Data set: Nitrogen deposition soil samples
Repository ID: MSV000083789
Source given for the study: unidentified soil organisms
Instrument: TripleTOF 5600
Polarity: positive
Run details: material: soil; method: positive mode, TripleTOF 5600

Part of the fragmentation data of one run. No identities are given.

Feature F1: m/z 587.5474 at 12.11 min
mass/charge:
587.542,310.309,570.446,552.517,313.272,282.277,133.088,133.064
RelativeIntensity:
999,112,101,99,67,43,29,10

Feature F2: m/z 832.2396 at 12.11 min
mass/charge:
832.237,355.070,281.054,221.086,429.086,415.035,341.022,577.123,266.996,503.097,400.989,147.064,326.965,207.036
RelativeIntensity:
999,639,252,116,108,108,93,81,74,63,48,41,38,32

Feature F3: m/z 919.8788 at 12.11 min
mass/charge:
919.867,619.609,901.852,601.604,901.890,355.376,221.081,381.373,355.067,326.973,281.047,266.999,355.347,381.409
RelativeIntensity:
999,680,130,75,71,45,41,38,37,35,28,27,21,16

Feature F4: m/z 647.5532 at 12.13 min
mass/charge:
647.551,444.421,360.327,402.372,381.381,383.396,339.241,381.285,630.448,297.195,257.141,605.495,100.114,364.375
RelativeIntensity:
999,769,427,387,88,76,49,47,34,33,29,27,25,24

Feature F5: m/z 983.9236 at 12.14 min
mass/charge:
665.596,401.350,965.863,384.325,683.607,947.848,966.849,666.600
RelativeIntensity:
999,269,223,178,120,80,76,68

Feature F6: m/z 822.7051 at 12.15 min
mass/charge:
122.096,562.519,701.604,683.608,401.347,665.596,549.496,702.570,384.332,701.655,158.156,668.604,665.623,701.631
RelativeIntensity:
999,351,331,290,204,179,174,147,127,123,111,72,72,61

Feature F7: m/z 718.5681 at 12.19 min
mass/charge:
665.597,701.618,384.326,401.353,683.606,718.558,355.299
RelativeIntensity:
999,467,409,329,226,83,50

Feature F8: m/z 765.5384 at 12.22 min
mass/charge:
707.617,666.671,648.648,707.591,576.493,102.128,680.590,636.617,618.601,401.373,384.329,280.254,748.519
RelativeIntensity:
999,727,657,624,451,353,306,237,175,141,92,79,64

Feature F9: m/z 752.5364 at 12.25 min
mass/charge:
563.497,563.536,675.700,693.699,645.639,681.648,383.405,693.669,679.645,381.381,411.435
RelativeIntensity:
999,174,116,101,73,66,62,50,50,50,39

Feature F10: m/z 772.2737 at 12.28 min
mass/charge:
695.639,221.085,295.108,713.651,772.263,369.119,665.600,414.366,667.603,207.034,431.402,401.354,384.325,703.629
RelativeIntensity:
999,599,483,451,400,334,315,263,260,233,202,194,190,172

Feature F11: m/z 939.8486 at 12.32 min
mass/charge:
665.591,939.836,401.350,384.321,683.608,639.573,921.853,921.820,921.893,355.299
RelativeIntensity:
999,847,334,223,141,93,75,32,30,25

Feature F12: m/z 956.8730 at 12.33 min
mass/charge:
665.595,939.839,401.350,384.325,921.856,683.615,940.841,921.805,639.566,639.594,683.587,355.302
RelativeIntensity:
999,962,222,193,88,78,47,47,42,39,37,34
